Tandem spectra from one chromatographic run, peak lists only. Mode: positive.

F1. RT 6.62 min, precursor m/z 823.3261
main peaks [> 15 %]:
135.0014,190.1416,202.0747,242.9416,310.2549,312.2564,341.2131,383.9311,479.1815,537.3954,537.8846,538.3950
other peaks [≤ 15 %]:
224.9270,254.8858,279.1071,305.1787,307.1776,310.2269,311.2656,329.1058,370.0089,376.2600,395.1653,411.8356,419.3253,434.9470,456.2459,465.2470,535.1555,536.0214,539.3608,539.3994,541.2734,619.7321,751.5364,778.5313

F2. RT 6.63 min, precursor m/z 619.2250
main peaks [> 15 %]:
134.9413,134.9991,139.0973,162.9338,168.9340,170.9369,178.9282,186.9442,198.9689,218.9939,224.9466,240.9592,242.9625,330.1283,337.1335,344.8882,357.1482,401.0583,409.1443,411.1356,437.2372,456.8794,461.4384,466.3638,481.2051,481.2706,490.3643,519.0760,523.2197,537.3964,538.3942,549.8967,577.3394,578.3201,595.3903,617.4508

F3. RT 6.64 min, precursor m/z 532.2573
main peaks [> 15 %]:
105.0036,106.9871,115.0339,121.1016,130.9917,133.0406,142.9735,143.0166,144.9508,146.0912,150.9591,158.9759,159.0110,175.1309,216.9839,234.9918,271.8596,302.1198,308.0084,331.1598,344.0756,369.2053,385.1799,387.1785,396.1946,404.1812,468.2913
other peaks [≤ 15 %]:
485.9274

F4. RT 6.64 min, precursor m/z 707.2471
main peaks [> 15 %]:
207.0933,208.9247,278.6949,295.0898,313.2066,323.1896,323.2755,371.1622,373.1624,382.8282,386.1688,400.2098,409.1419,416.8510,461.3144,484.7436,537.4116,538.3951,544.1340,589.3304,619.4288,627.3948,638.8426,639.9196,645.9147,700.3810,703.5184
other peaks [≤ 15 %]:
377.2450,450.6599,574.0519,623.0851,692.6911

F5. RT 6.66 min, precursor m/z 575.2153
main peaks [> 15 %]:
143.0114,171.0954,197.9424,215.8739,232.0018,240.9599,240.9845,242.9503,243.1149,257.1076,288.1631,296.3457,307.1561,311.0577,352.0991,357.1551,370.0388,372.1590,375.3487,377.7509,390.3918,390.9072,409.1501,417.9156,424.3442,471.7639,481.6890,502.2504,512.4850,517.2403,539.9396,565.9541,573.2310,573.3454

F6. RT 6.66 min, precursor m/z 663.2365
main peaks [> 15 %]:
123.1557,183.0647,219.0200,234.9792,236.9787,247.2096,287.1571,304.8965,312.8363,313.1955,315.0050,334.9111,371.1729,373.2002,385.1832,402.8772,409.1292,416.2937,428.8124,455.2083,456.3258,457.1509,458.0280,458.2693,497.1563,533.2271,537.3932,538.3961,547.1130,558.7049,600.3774,600.6895,659.3414,659.4078,660.4885
other peaks [≤ 15 %]:
384.4609

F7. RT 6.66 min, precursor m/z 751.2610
main peaks [> 15 %]:
128.9562,236.1532,242.9721,243.9410,302.2092,317.1670,318.8386,393.0823,393.3388,413.3508,427.1325,427.2724,537.4047,538.3979,542.0458,560.5977,600.8944,620.0721,635.2047,644.0333,653.2943,665.3188,683.4233,693.3335,693.5439,694.3461,695.3481,696.3351,708.9862,709.3850,710.3667,711.3873,711.8242,712.4084,749.4794,749.5176

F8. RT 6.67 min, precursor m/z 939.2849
main peaks [> 15 %]:
365.1953,425.2129,426.2278,537.3901
other peaks [≤ 15 %]:
129.0444,146.9799,152.0612,200.0255,224.8908,264.9435,283.1343,285.9678,295.1683,295.8354,309.1091,329.2433,339.1641,350.8827,361.1872,366.1879,378.8929,388.2830,389.2994,421.2227,421.3443,422.3165,425.1563,446.1203,538.3939,539.3831,552.9241,580.0079,645.6456,780.8528,808.7664,925.0806

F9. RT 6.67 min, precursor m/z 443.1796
main peaks [> 15 %]:
106.0728,177.2255,189.1354,216.9865,242.0981,244.9336,268.8551,279.0334,323.1389,372.0630,377.7355,382.3565,385.1754,402.2343,441.2823,441.3534,441.3869

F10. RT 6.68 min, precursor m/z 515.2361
main peaks [> 15 %]:
104.9997,115.0204,143.0170,144.0162,145.0087,161.0209
other peaks [≤ 15 %]:
102.0108,105.0687,114.9014,116.0242,133.0316,141.0404,144.9505,294.9324,305.1607,371.1730,372.1629,425.0948,493.3119,513.3956

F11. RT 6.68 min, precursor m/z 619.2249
main peaks [> 15 %]:
126.9234,133.9787,134.1377,135.9881,157.0193,160.9176,162.9290,180.1413,180.9275,182.9005,186.9548,190.1221,210.9718,214.8371,220.8056,240.9554,242.9512,284.8583,286.9245,329.1118,331.1194,346.7716,366.9519,385.1832,386.2933,409.1455,411.1508,412.1515,468.3594,537.3824,577.3335,578.3293,579.3253,580.3313,617.0972,619.2190

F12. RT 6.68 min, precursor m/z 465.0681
main peaks [> 15 %]:
130.0797,135.0035,150.0213,179.1436,184.9055,188.1268,199.0332,224.0052,229.9843,237.0001,241.0525,241.0927,269.0467,286.0386,289.0659,295.1786,297.0429,297.1103,299.0598,307.0690,309.0426,309.0741,315.6907,325.8134,337.0927,341.0912,351.1363,353.1002,354.1059,374.2964,379.1526,409.1698,410.1685,421.4424,462.4001,463.2778

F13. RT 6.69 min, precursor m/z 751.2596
main peaks [> 15 %]:
135.0035,194.1609,240.9568,276.2478,287.1201,293.9591,323.9659,335.0605,367.1082,383.6769,409.1586,411.2575,439.1319,457.2318,505.2165,524.2209,537.3877,538.3997,539.4081,579.3323,581.1307,599.3489,655.1575,665.4062,678.4740,693.3553,694.3514,695.3798,709.3781,709.4336,710.3926,711.3833,711.5907,712.3556,713.3651,729.4551

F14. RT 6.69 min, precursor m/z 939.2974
main peaks [> 15 %]:
135.0127,158.9531,208.9416,220.9387,288.9238,365.2040,371.1691,376.3095,420.3155,421.1769,421.2271,422.3318,423.2011,425.2097,425.4847,426.4089,430.0580,500.1385,530.6795,537.3820,537.4314,538.3776,539.3710,539.4080,543.7943,554.3385,598.8277,599.5438,671.3439,685.2614,701.9609,756.0540,838.8296,853.5522,854.3839,927.5037

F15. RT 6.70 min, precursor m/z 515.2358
main peaks [> 15 %]:
115.0213,143.0167,161.0260
other peaks [≤ 15 %]:
97.9573,104.9989,107.0859,112.0458,112.9578,113.1249,116.0235,117.0104,119.0168,120.9045,133.0318,141.8192,142.9782,143.8530,144.0153,145.0149,162.0293,184.8898,248.2782,314.2605,315.1220,316.8485,332.1346,349.1964,471.1725,513.4864

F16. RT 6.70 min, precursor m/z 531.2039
main peaks [> 15 %]:
105.0015,107.9692,111.1166,133.0291,143.0162,187.8050,199.0896,202.9696,216.9868,234.9947,243.9351,263.8916,264.1993,299.3137,315.2527,330.9568,349.1864,351.2039,352.3648,364.9154,373.1777,375.1873,377.2062,378.3087,384.3131,385.1744,395.2917,407.0631,409.2465,439.1574,446.9115,471.0602,520.0784,528.3810,529.3926

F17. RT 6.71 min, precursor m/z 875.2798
main peaks [> 15 %]:
226.9505,361.1761,362.1790,537.3914,538.4003
other peaks [≤ 15 %]:
133.0647,140.1862,171.8253,173.0589,189.1192,190.1388,200.9558,211.1109,330.8844,339.2159,348.0110,354.0592,357.1480,361.2726,361.8764,362.2135,363.1838,365.1284,385.1837,422.2318,468.8813,482.8304,535.4637,539.4070,539.8894,540.7916,546.3133,577.8633,689.6508,742.7285,764.1154

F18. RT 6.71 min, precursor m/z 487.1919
main peaks [> 15 %]:
131.0760,215.1028,221.0488,231.1481,243.2580,246.8189,269.8222,300.3441,303.7859,305.0916,311.3324,313.9360,358.9448,367.2421,380.9767,383.6618,397.0426,403.1854,405.2221,419.2028,446.6717,453.3255,466.6602,474.7564,479.2597,482.0260,482.3625,484.3185

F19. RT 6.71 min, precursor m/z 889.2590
main peaks [> 15 %]:
371.1603,373.1506,376.3313,537.3895,538.3976
other peaks [≤ 15 %]:
165.8517,205.9492,225.8801,226.9402,235.1320,265.0249,278.8842,288.9140,304.8900,325.1962,329.1923,362.9221,370.9242,372.2018,374.2973,375.2490,375.2991,376.2366,376.3088,377.1483,377.2487,385.3438,386.1882,500.8248,544.8489,570.3715,584.7829,625.6858,644.7971,767.1443,887.4927

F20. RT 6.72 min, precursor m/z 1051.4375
main peaks [> 15 %]:
537.3951,538.3975
other peaks [≤ 15 %]:
539.3962

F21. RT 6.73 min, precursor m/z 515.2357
main peaks [> 15 %]:
105.0006,115.0230,143.0161,144.0185,145.0228
other peaks [≤ 15 %]:
100.9025,117.0152,119.0148,120.9485,121.0514,133.0369,135.0243,136.0279,142.8326,142.8785,146.0172,149.0603,161.0288,163.0293,262.8815,283.2791,301.1315,301.2282,323.2574,330.1106,383.4402,435.3009,512.3647

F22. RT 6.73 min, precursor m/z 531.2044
main peaks [> 15 %]:
97.0064,104.9976,119.0691,128.9566,142.9356,143.0186,156.9499,212.1593,230.1992,235.0012,247.1227,301.1280,359.1373,385.1999,386.1848,395.3002,401.1703,439.9050,447.8299,457.1479,463.3091,487.3461,515.4780,527.2075,527.3666,529.3870,529.4346
other peaks [≤ 15 %]:
366.7699

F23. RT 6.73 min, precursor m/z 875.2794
main peaks [> 15 %]:
226.9495,235.0042,252.8782,272.7993,355.3004,357.2050,360.2999,361.1735,362.1779,362.9378,369.2057,537.3952,538.4026,539.3902,541.1071,608.6881,709.3910,709.4546
other peaks [≤ 15 %]:
158.9610,200.9278,294.9435,351.8835,357.1523,359.2052,363.2786,365.1289,385.1725,537.3174,541.4729,561.1790,572.2704,617.4005,663.3406,732.4219,807.5635,831.4705

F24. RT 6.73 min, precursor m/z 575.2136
main peaks [> 15 %]:
184.8766,186.9444,222.9050,222.9377,240.9667,242.9635,244.8876,281.0959,315.1896,325.8646,340.3022,346.7984,372.1600,386.1927,393.2176,409.1504,409.1826,411.1295,413.3277,457.7311,472.2928,475.2646,483.3079,495.8627,498.7121,501.2576,520.1654,524.0673,527.3986,573.4280
other peaks [≤ 15 %]:
173.9295,304.7375,344.1239,566.2682,572.7562,573.3375

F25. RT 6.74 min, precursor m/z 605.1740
main peaks [> 15 %]:
130.0664,194.9415,267.9656,382.8364,437.5330,461.0670,479.7528,510.2676,537.3874,538.3998,538.5361,539.1921,539.3804,603.3975
other peaks [≤ 15 %]:
281.0526,327.9481,335.1743,366.1717,374.3171,385.1686,388.1703,506.4981,526.9326,532.6772,536.8562,539.0304,539.3885,539.4880,539.5342,540.3851,541.1719,541.4683,546.2303

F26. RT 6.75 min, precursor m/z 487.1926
main peaks [> 15 %]:
109.1013,141.0926,190.0894,201.8540,205.1617,220.1617,246.8440,283.0711,305.1542,312.0699,315.6629,330.3417,336.0854,357.1673,369.1938,386.8339,391.4116,400.9785,415.9493,418.1278,421.2592,449.0347,450.1826,477.0707,479.0507,483.5699,485.6861

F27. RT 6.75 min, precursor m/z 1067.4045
main peaks [> 15 %]:
553.3658,554.3668,555.3808
other peaks [≤ 15 %]:
172.1203,175.0308,203.0547,226.9583,243.9352,295.9523,312.9319,313.1805,324.8231,326.9141,335.4108,385.1408,385.1794,386.1726,408.1923,427.8821,454.2541,468.1361,470.2443,472.5172,473.7423,481.8557,488.4049,517.0782,537.3930,551.4267,553.2245,553.9176,554.2830,556.3781,557.3658,561.9659,566.9071

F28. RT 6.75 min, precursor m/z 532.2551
main peaks [> 15 %]:
99.1309,115.0232,143.0126,144.0201,144.9627,161.0292,183.9736,216.9807,218.9879,234.9887,263.2427,309.1340,367.9329,385.1742,385.9927,403.1835,404.1977,482.3845,528.0930,529.3606,530.6940
other peaks [≤ 15 %]:
388.6994,530.0798

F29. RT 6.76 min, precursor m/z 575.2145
main peaks [> 15 %]:
165.0325,189.0919,196.9499,201.0094,240.9612,241.9529,242.9601,277.1123,285.7193,311.2091,317.9903,318.8036,345.2394,385.1746,386.1805,395.3353,409.2184,422.2810,437.3202,457.2155,465.7922,495.8799,515.3599,517.2954,567.9548,568.3296,570.7710,572.2841,573.1795

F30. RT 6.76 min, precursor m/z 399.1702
main peaks [> 15 %]:
184.0411,234.9612,269.9825,311.2828,315.1963,376.9164,379.2888
other peaks [≤ 15 %]:
211.9619,213.7797,254.1153

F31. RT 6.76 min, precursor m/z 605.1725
main peaks [> 15 %]:
108.0809,216.9868,222.9702,319.9204,344.3672,385.1749,453.1646,468.2740,537.3889,538.3955,538.4558,539.3997,540.3988,550.1486,570.3621,570.8708,603.4034
other peaks [≤ 15 %]:
267.2686,269.7308,373.0432,418.4778,497.5299,519.1349,537.8428,558.9175,561.1169,564.1194,581.2988,589.1226,594.7978

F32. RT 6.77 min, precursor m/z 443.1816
main peaks [> 15 %]:
202.9183,204.0452,212.1007,216.9894,217.0452,226.7631,261.1212,273.1537,280.9784,287.0425,296.1059,299.2617,304.2019,318.1567,319.8701,338.0105,343.1895,402.4778,416.4115,427.2436,433.3455,436.5041

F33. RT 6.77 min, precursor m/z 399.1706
main peaks [> 15 %]:
142.1815,175.1122,203.1367,224.8819,283.2616,287.0897,292.0275,311.3491,312.2945,362.9899,396.9708
other peaks [≤ 15 %]:
147.0331

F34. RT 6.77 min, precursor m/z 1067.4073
main peaks [> 15 %]:
175.9639,274.1710,313.1744,313.2026,327.0216,346.8494,385.1849,453.1597,537.3837,551.3951,551.4106,552.3300,553.3605,553.6124,554.3740,554.4978,555.2620,555.3652,556.2848
other peaks [≤ 15 %]:
200.9499,221.0482,265.9618,267.1185,290.6924,403.1769,426.9680,481.1650,495.8835,515.9783,538.3907,540.3975,552.1757,554.4462,556.3317,556.3694,944.2471

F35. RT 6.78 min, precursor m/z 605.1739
main peaks [> 15 %]:
537.3898,538.3898,539.3997,603.3945
other peaks [≤ 15 %]:
120.0764,143.0185,227.1229,230.0024,265.9618,267.0042,332.8455,387.1896,405.1494,476.3486,520.7225,531.5051,537.4485,537.5328,538.1400,539.4726,540.3883,565.1259,565.1874,579.2748,603.2972,603.4265

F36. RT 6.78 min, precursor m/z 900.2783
main peaks [> 15 %]:
385.1778,387.1800,388.2426,537.4011,538.3932,539.3857
other peaks [≤ 15 %]:
149.8605,171.1110,194.1248,208.0852,221.1577,227.9485,263.1132,275.9998,276.1141,321.9772,322.8814,324.8872,368.4059,385.6833,386.1732,388.1933,389.1149,390.2542,391.2811,391.7458,411.1364,422.8695,437.1988,536.7533,538.4376,613.1039,623.7648,646.9966,735.3530,898.5839

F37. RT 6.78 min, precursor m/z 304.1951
main peaks [> 15 %]:
134.9387,163.0618,180.9409,212.2370

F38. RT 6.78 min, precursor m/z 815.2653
main peaks [> 15 %]:
140.9600,151.9680,252.8839,301.0724,320.8604,372.3971,378.2695,385.1676,401.1414,402.1425,409.3909,419.8831,424.3524,449.2702,511.4538,511.7644,537.3936,538.3936,539.3992,539.4357,540.3767,547.0663,645.1248,681.3334,724.3842,736.1682,811.5082
other peaks [≤ 15 %]:
272.1349,310.9103,356.3506,396.1464,461.9765,537.8975,560.2773,585.9185

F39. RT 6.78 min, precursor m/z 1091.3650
main peaks [> 15 %]:
222.1563,240.9613,242.9579,342.9573,367.8636,378.8155,385.1820,409.1387,410.1436,411.1364,414.1808,508.1194,537.3693,538.4021,577.1812,577.3301,577.8817,578.3357,579.3279,580.3330,582.3373,604.7255
other peaks [≤ 15 %]:
168.9389,266.9396,469.3204,535.3571,560.9417,565.0266,575.9886,576.0602,578.4703,579.1550,579.3785,621.3762,851.5240,920.9811

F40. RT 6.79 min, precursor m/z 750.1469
main peaks [> 15 %]:
130.9915,149.9579,184.8842,246.1312,265.1931,276.1254,352.8054,377.2251,380.8485,385.2457,409.1493,415.7214,435.1330,505.1986,518.2955,526.1867,527.0956,535.8960,537.3956,538.3984,577.3412,656.4929,679.7758,688.2238,693.3567,696.3399,709.0339,709.3721,710.4072,710.9802,711.3671,711.3863,711.4050,712.4001,714.3753,748.5208

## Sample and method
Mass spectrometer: maXis
Method: Bruker maXis qTOF, positive ESI, C18 reversed phase LC-MS/MS
Run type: standard
Material: natural product library compound MLS001140850
Dataset: NIH Natural Products Library
Repository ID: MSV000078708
